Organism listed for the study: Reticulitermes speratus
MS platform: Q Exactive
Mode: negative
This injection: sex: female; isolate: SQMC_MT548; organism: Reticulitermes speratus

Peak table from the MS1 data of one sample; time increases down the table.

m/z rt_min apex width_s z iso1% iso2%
253.918 31.91 2.3e4 14 - - -
399.853 31.91 2.1e4 52 - - -
421.842 31.91 2.1e4 35 - - -
348.869 31.91 2.0e4 26 - - -
381.860 31.91 1.9e4 30 - - -
489.828 31.91 1.3e4 37 - - -
832.531 31.95 2.3e4 26 - - -
520.775 31.95 1.9e4 54 - - -
899.512 31.95 1.6e4 15 - - -
555.797 31.95 1.4e4 77 - - -
871.533 31.98 2.4e4 12 1 78 -
700.491 31.98 2.2e4 14 - - -
451.867 31.98 1.8e4 47 - - -
473.835 32.01 1.3e4 19 - - -
445.832 32.04 1.3e4 40 - - -
467.840 32.04 1.3e4 48 - - -
750.528 32.07 3.9e4 16 - - -
760.558 32.07 3.4e4 16 1 49 -
488.827 32.10 3.5e4 12 - - -
379.936 32.10 2.8e4 69 - - -
440.791 32.10 2.4e4 18 - - -
342.824 32.10 2.1e4 23 - - -
437.815 32.10 1.6e4 36 - - -
463.767 32.10 1.5e4 23 - - -
445.850 32.10 1.5e4 58 - - -
324.998 32.10 1.5e4 14 - - -
374.895 32.14 1.6e4 115 - - -
257.959 32.14 1.6e4 41 - - -
572.789 32.14 1.4e4 61 - - -
712.511 32.14 1.4e4 11 - - -
831.527 32.18 3.8e4 12 - - -
816.557 32.18 3.0e4 24 - - -
585.819 32.18 1.7e4 27 - - -
689.523 32.27 3.7e4 19 1 43 -
482.811 32.27 3.7e4 14 - - -
342.007 32.27 2.8e4 50 - - -
440.924 32.27 2.8e4 27 - - -
434.892 32.27 2.5e4 10 - - -
533.290 32.27 1.9e4 19 - - -
566.771 32.27 1.5e4 10 - - -
500.807 32.27 1.5e4 21 - - -
385.056 32.27 1.4e4 28 - - -
806.494 32.30 3.6e4 10 1 36 -
452.293 32.30 1.9e4 87 - - -
286.865 32.30 1.5e4 69 - - -
289.937 32.30 1.4e4 29 - - -
822.468 32.34 2.3e4 8 1 53 -
762.507 32.38 2.1e4 13 - - -
496.825 32.38 1.3e4 12 - - -
264.030 32.42 4.0e4 8 - - -
221.946 32.42 3.3e4 14 - - -
237.930 32.42 2.6e4 11 - - -
311.852 32.42 1.9e4 33 - - -
759.565 32.42 1.6e4 31 - - -
381.860 32.42 1.4e4 10 - - -
632.393 32.45 2.2e4 16 - - -
648.388 32.45 1.5e4 15 - - -
790.523 32.48 2.7e4 18 1 39 -
860.505 32.48 2.2e4 28 - - -
475.848 32.48 1.5e4 29 - - -
544.449 32.48 1.4e4 9 - - -
480.851 32.48 1.4e4 79 - - -
726.507 32.52 3.0e4 11 - - -
728.482 32.52 2.4e4 23 - - -
844.532 32.52 2.3e4 26 - - -
795.467 32.52 1.7e4 21 - - -
307.937 32.52 1.4e4 81 - - -
348.940 32.55 1.4e4 49 - - -
230.986 32.57 1.5e4 37 - - -
363.891 32.57 1.3e4 50 - - -
757.487 32.59 1.6e4 17 - - -
294.885 32.59 1.4e4 55 - - -
630.801 32.62 1.8e4 31 - - -
773.477 32.62 1.8e4 19 - - -
384.863 32.62 1.5e4 26 - - -
788.441 32.66 2.1e4 17 - - -
845.537 32.66 1.7e4 15 - - -
448.830 32.66 1.5e4 67 - - -
458.859 32.70 1.6e4 73 - - -
828.575 32.70 1.3e4 12 - - -
273.893 32.76 1.7e4 34 - - -
242.176 32.76 1.3e4 194 - - -
270.891 32.80 1.7e4 75 - - -
829.571 32.80 1.6e4 13 - - -
454.892 32.80 1.5e4 22 - - -
548.159 32.80 1.4e4 24 - - -
376.922 32.80 1.3e4 34 - - -
432.820 32.83 3.9e4 11 - - -
493.338 32.83 3.9e4 23 1 38 -
652.312 32.83 3.3e4 22 1 56 -
546.840 32.83 2.6e4 74 - - -
506.211 32.83 2.2e4 26 - - -
451.867 32.83 1.5e4 36 - - -
505.295 32.87 1.9e4 17 - - -
516.817 32.87 1.5e4 64 - - -
445.832 32.87 1.4e4 58 - - -
376.891 32.87 1.3e4 29 - - -
764.544 32.91 2.6e4 26 - - -
427.233 32.91 2.6e4 11 - - -
655.518 32.91 2.3e4 26 - - -
